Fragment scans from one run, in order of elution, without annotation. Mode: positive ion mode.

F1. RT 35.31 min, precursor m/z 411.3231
mz,Intensity [%]
95.0856,36
125.0060,21
185.7758,24
189.0137,25
232.9320,22
309.8452,25
327.0763,48
340.2324,48
354.1757,23
355.2563,100
369.1240,44
378.9348,24
394.0725,22
396.2972,90

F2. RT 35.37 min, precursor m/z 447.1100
mz,Intensity [%]
91.0570,10
149.0228,8
149.0444,33
150.0443,4
151.0409,12
167.0544,12
169.0516,6
225.0432,6
227.0389,8
326.9819,14
327.2271,9
328.2323,4
342.0179,5
343.0139,25
344.9906,6
359.0283,8
360.0278,9
361.0240,54
365.2047,6
409.3051,100
410.3081,79
411.3120,10

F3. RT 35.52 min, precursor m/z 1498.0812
mz,Intensity [%]
692.6097,8
718.5657,81
730.5798,5
732.6518,10
768.6250,5
780.5732,100
781.7088,2
794.6950,14
806.5990,8
901.6115,5
963.7301,5
1439.1411,7

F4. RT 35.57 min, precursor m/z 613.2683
mz,Intensity [%]
239.1854,46
327.2658,7
339.9945,18
501.4106,2
557.3721,30
594.4193,3
595.5948,14
596.2471,100

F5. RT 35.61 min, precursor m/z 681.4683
mz,Intensity [%]
169.1546,3
199.0514,4
229.1152,3
251.0703,6
259.0302,6
277.1659,4
279.1683,3
393.2512,6
411.2960,5
501.4458,6
543.4039,30
545.4298,22
557.5015,16
561.3913,52
569.4644,3
597.4241,6
607.4629,8
624.4420,5
625.4286,42
663.5079,100
664.4833,4
681.4620,4

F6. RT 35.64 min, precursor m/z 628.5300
mz,Intensity [%]
203.1084,4
254.2330,3
269.2027,6
270.1967,5
340.1755,2
341.3000,100
342.2831,79
343.1862,4
610.6692,2
611.2980,10

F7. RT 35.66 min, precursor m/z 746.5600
mz,Intensity [%]
184.0072,100
184.9896,22
185.9928,8
359.2232,8
361.2749,3
386.2177,10
388.2338,33
605.5448,7
622.4963,2
728.4760,10

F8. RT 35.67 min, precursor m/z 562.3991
mz,Intensity [%]
151.1397,4
227.1607,16
255.2351,8
264.2968,4
270.2853,5
279.3291,4
280.2401,8
288.3085,11
308.8889,4
324.3036,5
421.3531,4
426.2865,4
475.1381,7
478.4325,5
503.3937,5
506.4029,11
518.0039,7
526.5149,4
527.4574,4
532.5175,9
544.4823,100
545.4925,36

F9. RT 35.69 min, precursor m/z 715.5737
mz,Intensity [%]
184.0330,100
185.0232,4
573.5312,6
574.5202,86
656.4637,6
697.5764,14

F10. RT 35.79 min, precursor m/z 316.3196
mz,Intensity [%]
106.0462,54
134.1075,4
159.1100,9
160.1370,5
173.1743,4
176.2213,6
187.0840,5
188.1198,10
195.0960,6
244.3081,4
255.2780,15
256.2013,16
259.2001,5
260.2692,14
270.2434,100
273.2513,4
274.1995,7
286.2419,6
288.2610,8
293.6763,4
298.3118,86
299.3029,13

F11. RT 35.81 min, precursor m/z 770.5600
mz,Intensity [%]
184.0050,100
184.9815,27
185.9882,11
386.2060,2
629.5412,8
646.4919,10
752.5867,3
753.5755,2
770.5615,3

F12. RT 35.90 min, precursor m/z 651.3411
mz,Intensity [%]
184.0074,4
193.0633,5
277.2442,9
295.2336,82
321.9611,39
341.2589,6
459.2767,3
539.2796,8
594.3946,3
595.3580,100
632.7684,3
634.2315,99
634.8729,3

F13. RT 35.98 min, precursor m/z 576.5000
mz,Intensity [%]
219.1289,18
298.2838,100
299.2552,3
305.1941,12
422.4541,3
520.4292,9
558.4393,11

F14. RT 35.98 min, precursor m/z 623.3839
mz,Intensity [%]
455.1962,11
511.2591,100
567.3214,51
623.3831,9

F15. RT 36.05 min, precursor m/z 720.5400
mz,Intensity [%]
124.9991,3
184.0725,100
185.0761,25
186.0771,11

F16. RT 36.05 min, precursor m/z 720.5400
mz,Intensity [%]
184.0296,100
185.0083,26
186.0451,12
238.2162,5
336.2067,90
336.8141,5
357.3156,2
359.2188,3
360.2118,4
362.2903,10
364.3302,8
385.2737,45
535.5610,2
579.5567,5
596.5927,2
702.5004,23
703.5067,2

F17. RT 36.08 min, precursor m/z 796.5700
mz,Intensity [%]
184.0034,100
184.9906,24
186.0207,7
392.2650,3
405.2709,4
436.2440,3
459.3197,2
523.5021,3
611.5506,3
655.5607,16
737.5477,2
778.6136,9

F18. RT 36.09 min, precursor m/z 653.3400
mz,Intensity [%]
185.1354,2
201.1534,3
213.1673,2
267.1694,3
277.3156,3
279.3317,3
295.2602,48
296.2449,22
297.2545,27
313.3163,3
321.9935,13
322.9967,11
323.9740,24
341.3363,11
342.3420,4
367.2688,2
369.3485,5
596.2536,11
597.4259,26
634.6625,5
635.7217,26
636.3477,100

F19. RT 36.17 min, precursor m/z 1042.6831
mz,Intensity [%]
460.3277,3
538.5260,35
556.5261,100
557.4495,3
718.2219,2
718.8223,18
869.2432,3
880.7391,40
881.6956,5
893.2700,2
1007.9716,3
1024.7455,10
1025.8610,5

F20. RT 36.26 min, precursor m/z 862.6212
mz,Intensity [%]
95.9149,4
120.9659,17
182.1898,14
184.0726,100
185.0777,6
207.9970,39
236.0282,30
264.2669,6
350.9237,5
380.2526,5
413.3009,6
421.0655,5
452.2718,4
646.2867,5
677.5450,9
775.5082,10

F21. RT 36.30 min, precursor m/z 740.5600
mz,Intensity [%]
184.0095,80
184.8871,3
557.4753,5
597.5393,8
598.5243,12
599.5081,100
681.4540,23
722.6531,3
723.3958,12

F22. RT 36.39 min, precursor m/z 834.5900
mz,Intensity [%]
183.9980,100
184.9892,22
186.0760,4
207.9754,2
563.4116,4
627.5508,4
647.4600,6
649.5287,30
650.5858,2
675.4954,3
676.4899,5
678.5499,3
689.5903,5
692.4686,2
736.6334,2
747.5064,31
748.5405,4
774.6385,2
775.5610,3
788.6003,3
816.5893,7

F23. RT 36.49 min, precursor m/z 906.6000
mz,Intensity [%]
283.0924,15
308.1425,14
429.1689,21
584.2720,14
595.2899,14
604.8086,16
606.7424,13
607.6528,24
624.6251,17
634.1433,19
645.7631,16
646.5951,68
717.6723,13
770.7769,14
821.7808,21
832.9048,13
847.6389,100
870.9323,15
877.6434,16
879.7651,17
888.6885,99
889.7043,50

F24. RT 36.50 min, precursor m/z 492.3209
mz,Intensity [%]
149.0949,7
184.0726,17
205.1579,41
210.1844,5
249.1809,4
256.2622,6
270.2779,100
298.3084,6
310.2332,5
316.3228,4
323.1023,4
324.1092,5
379.1653,3
380.1689,14
418.2221,4
435.3366,37
436.2304,12
436.3406,15
445.2821,8
446.2867,6
455.3457,3
474.4241,4

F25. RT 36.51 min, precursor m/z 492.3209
mz,Intensity [%]
205.0966,6
270.2360,11
419.2276,3
435.2800,15
436.2367,35
437.1690,2
473.5767,2
474.3910,21
475.2917,100
483.5087,3

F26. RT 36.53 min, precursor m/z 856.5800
mz,Intensity [%]
184.0165,100
184.9124,4
657.6264,13
671.5846,7
672.6284,3
673.5990,3
769.4969,10
770.5342,4
776.5660,5
796.6398,14
797.5920,10
838.6104,11
839.6933,3

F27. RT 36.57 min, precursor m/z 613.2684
mz,Intensity [%]
95.0851,12
109.1004,5
123.1161,3
137.1316,3
178.8217,2
199.0099,2
222.2043,2
295.1449,4
298.3663,2
315.2245,2
340.0020,8
352.1891,2
369.6642,2
377.2033,2
389.1870,13
391.2683,3
445.2479,51
483.2834,3
486.7099,2
493.8716,3
501.3106,100
557.3812,5

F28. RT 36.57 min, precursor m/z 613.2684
mz,Intensity [%]
239.1613,27
327.2504,5
339.9496,10
501.3139,9
557.3719,100
596.1786,64

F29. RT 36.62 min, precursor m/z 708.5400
mz,Intensity [%]
184.0727,100
185.0764,26
186.0771,12

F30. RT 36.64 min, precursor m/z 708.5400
mz,Intensity [%]
184.0276,100
185.0142,33
186.0059,15
350.2188,32
359.2352,11
652.4523,16
690.5161,6

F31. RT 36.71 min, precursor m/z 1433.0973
mz,Intensity [%]
685.6100,2
703.6046,58
717.6146,3
730.5839,77
744.5732,10
913.6536,100

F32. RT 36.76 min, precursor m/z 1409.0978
mz,Intensity [%]
685.6591,3
703.5984,62
704.6108,9
705.5963,8
706.5615,75
717.6555,4
720.5886,8
887.6573,3
888.8254,8
889.6194,100

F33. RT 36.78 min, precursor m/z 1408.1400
mz,Intensity [%]
686.7222,3
703.6224,54
704.6127,100
705.6403,59
717.7183,2
718.6550,4
719.7007,2
886.7130,22
887.6962,64
888.6733,49
1390.0988,2

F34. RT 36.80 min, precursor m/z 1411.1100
mz,Intensity [%]
686.6263,3
703.5902,28
704.5935,60
705.5856,38
706.5475,39
707.5624,73
708.5350,40
718.7120,2
720.6545,5
721.6400,7
722.6187,5
810.7292,2
888.7368,3
889.6232,36
890.6246,100
891.6210,69
1352.1633,3

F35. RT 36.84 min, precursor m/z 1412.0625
mz,Intensity [%]
705.7687,4
706.5557,99
707.5569,100
708.5616,6
709.5210,3
720.5330,12
721.5750,15
889.6418,5
890.6488,8
891.6133,3
892.6348,5
1353.9358,6

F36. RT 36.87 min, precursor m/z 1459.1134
mz,Intensity [%]
703.6061,53
717.6884,3
756.5850,79
770.5658,7
939.6597,100

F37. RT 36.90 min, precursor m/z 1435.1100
mz,Intensity [%]
703.6011,55
704.6135,6
705.5945,3
717.6646,3
730.7347,4
731.5968,10
732.5798,77
746.6160,9
913.6729,3
914.7245,13
915.6490,100
1376.1677,2

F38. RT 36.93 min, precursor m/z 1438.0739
mz,Intensity [%]
703.5796,3
704.6662,5
705.6628,5
706.5668,83
707.5671,8
708.5437,3
720.5896,14
730.7002,4
731.5941,7
732.5759,100
733.6016,7
734.5390,6
735.5571,3
746.6095,15
889.6163,5
915.6385,7
916.6908,5
917.6438,7
918.7292,6
1379.1143,7

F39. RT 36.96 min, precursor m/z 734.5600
mz,Intensity [%]
184.0217,100
185.0103,26
186.0181,11
339.9927,3
359.2789,4
376.2662,10
377.3646,2
716.6176,2

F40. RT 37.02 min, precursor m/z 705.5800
mz,Intensity [%]
184.0725,100
185.0761,26
186.0770,10

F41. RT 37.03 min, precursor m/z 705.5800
mz,Intensity [%]
184.0328,100
185.0284,29
186.0128,13
687.6880,19

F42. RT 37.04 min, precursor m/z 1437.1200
mz,Intensity [%]
703.5845,34
704.5957,59
705.6046,23
706.6004,17
707.5731,18
718.6729,3
730.5586,20
731.5602,21
732.5631,33
733.5720,74
734.6001,42
745.7157,3
747.6964,5
748.7399,3
887.7622,2
888.7601,2
914.5917,4
915.6866,37
916.6652,100
917.6638,78
1378.2432,5
1419.1593,2

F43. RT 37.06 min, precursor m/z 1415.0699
mz,Intensity [%]
706.5657,42
707.5695,96
708.5647,100
709.5693,40
720.6110,5
721.5815,12
722.5922,12
723.6537,6
890.6975,5
891.6887,6
892.7452,4
1356.0439,8

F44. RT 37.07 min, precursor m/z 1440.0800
mz,Intensity [%]
706.5808,59
707.5920,91
708.5746,53
720.5848,7
721.5865,14
722.6018,7
732.5942,56
733.5889,100
734.5996,72
735.6135,3
746.6069,7
747.6129,13
748.6118,12
889.7476,3
890.7148,5
891.6531,5
915.6647,2
916.6857,7
917.7177,6
1381.1833,12

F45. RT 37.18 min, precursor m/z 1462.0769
mz,Intensity [%]
703.6577,6
704.7102,8
706.5718,86
707.3424,3
720.6533,13
730.5481,18
731.9954,3
732.6116,16
744.6399,3
746.6898,2
755.6111,2
756.5977,100
757.5902,3
758.5822,11
759.6982,10
770.5957,17
889.6754,3
939.7253,5
940.6892,2
941.7441,12
942.7070,11
1403.1027,7

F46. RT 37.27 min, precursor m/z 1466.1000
mz,Intensity [%]
706.5812,5
707.6080,3
732.5490,63
733.5602,100
734.5555,64
746.6753,9
747.5752,12
748.6511,8
759.5557,4
760.6691,9
915.6476,2
916.6591,7
917.5868,4
1406.9771,6

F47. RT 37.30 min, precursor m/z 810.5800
mz,Intensity [%]
104.1064,2
124.9994,2
184.0725,100
185.0762,25
186.0769,19
187.0805,3

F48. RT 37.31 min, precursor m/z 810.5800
mz,Intensity [%]
184.0142,100
185.0123,30
186.0208,22
187.0091,4
625.5151,23
630.7036,2
669.6485,7
725.5781,13
728.6282,4
750.5997,4
751.6052,2
792.5644,10
793.6401,8

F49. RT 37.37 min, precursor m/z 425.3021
mz,Intensity [%]
165.0340,3
175.1060,8
203.0863,36
204.0618,4
221.0868,2
233.1249,6
243.0489,3
257.0732,26
313.1202,19
367.2248,2
368.2519,4
369.2298,100
397.3140,3
407.2555,4

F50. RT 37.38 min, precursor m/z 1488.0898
mz,Intensity [%]
705.7015,5
706.5924,75
707.6627,7
708.6805,3
720.6760,8
732.5670,58
746.6146,12
755.5925,5
756.6022,74
770.6770,9
780.6556,5
781.5957,11
782.5958,100
783.6815,5
784.6026,4
796.7089,14
889.6593,4
939.6648,3
965.7812,5
967.7816,5
968.7119,3
1429.1545,7

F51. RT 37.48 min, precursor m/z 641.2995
mz,Intensity [%]
249.2144,4
267.2089,73
339.9690,22
528.2596,3
583.3726,3
584.3472,28
585.3538,14
622.8856,4
624.2147,100
624.8427,2

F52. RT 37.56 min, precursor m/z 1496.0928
mz,Intensity [%]
706.6834,4
707.6366,4
732.5984,78
733.5941,81
746.6064,12
747.5966,11
764.5881,83
765.5948,100
778.6782,10
779.6198,12
790.6057,5
791.6752,6
794.6750,2
915.6163,6
916.6755,6
947.7534,4
948.7203,6
977.7419,4
1438.0516,9

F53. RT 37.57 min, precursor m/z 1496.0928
mz,Intensity [%]
706.6538,4
732.5865,88
746.6073,11
764.6041,100
778.6154,13
790.6028,5
915.6669,6
947.6740,5
1437.0844,6

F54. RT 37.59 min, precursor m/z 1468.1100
mz,Intensity [%]
703.6136,16
704.6289,13
707.6058,3
732.6072,23
733.5997,73
734.5935,100
735.5980,75
736.6058,27
747.6320,10
748.6392,13
749.6189,11
750.6970,4
760.7504,5
761.6864,5
764.6212,20
765.6178,21
917.6516,4
918.6586,4
919.6859,3
947.6812,19
948.7378,20
1409.2012,10

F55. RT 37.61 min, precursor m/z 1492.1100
mz,Intensity [%]
732.6021,62
733.6038,90
734.6081,51
746.6531,7
747.6119,15
748.6141,7
758.6011,54
759.5994,100
760.5989,71
772.6371,6
773.6232,13
774.6252,10
915.6399,3
916.7328,5
917.7230,3
941.7344,2
942.7518,5
943.6740,4
1433.1066,14

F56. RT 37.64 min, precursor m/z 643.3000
mz,Intensity [%]
267.2349,42
268.2185,14
269.2402,12
339.9961,5
341.0584,4
341.9943,13
587.4675,2
624.8229,4
626.2128,100
626.8991,3

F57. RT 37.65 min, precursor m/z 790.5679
mz,Intensity [%]
184.0469,39
524.3525,4
605.6007,100
649.5497,12

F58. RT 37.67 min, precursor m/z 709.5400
mz,Intensity [%]
184.0726,100
185.0762,39
186.0770,32
187.0804,4

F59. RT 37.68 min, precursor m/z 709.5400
mz,Intensity [%]
184.0196,100
185.0096,44
186.0046,35
186.9735,6
625.5153,3
653.4631,4

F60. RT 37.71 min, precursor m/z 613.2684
mz,Intensity [%]
95.0854,10
102.1215,5
120.9918,6
155.0706,4
239.2349,7
331.0275,6
334.3572,5
340.0048,12
415.1537,5
445.2460,16
470.1087,5
493.8185,6
501.3102,100
535.8983,6
556.3832,6
557.3702,27
579.9017,5

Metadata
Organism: Homo sapiens
MS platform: LTQ Orbitrap Velos
Preparation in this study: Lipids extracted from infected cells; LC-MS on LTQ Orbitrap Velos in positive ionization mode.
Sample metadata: time: 24 h post-infection; treatment: mock infection; material: cells; dose: MOI 5; strain: 2B4; method: lipidomics, positive ionization, LTQ Orbitrap Velos
Data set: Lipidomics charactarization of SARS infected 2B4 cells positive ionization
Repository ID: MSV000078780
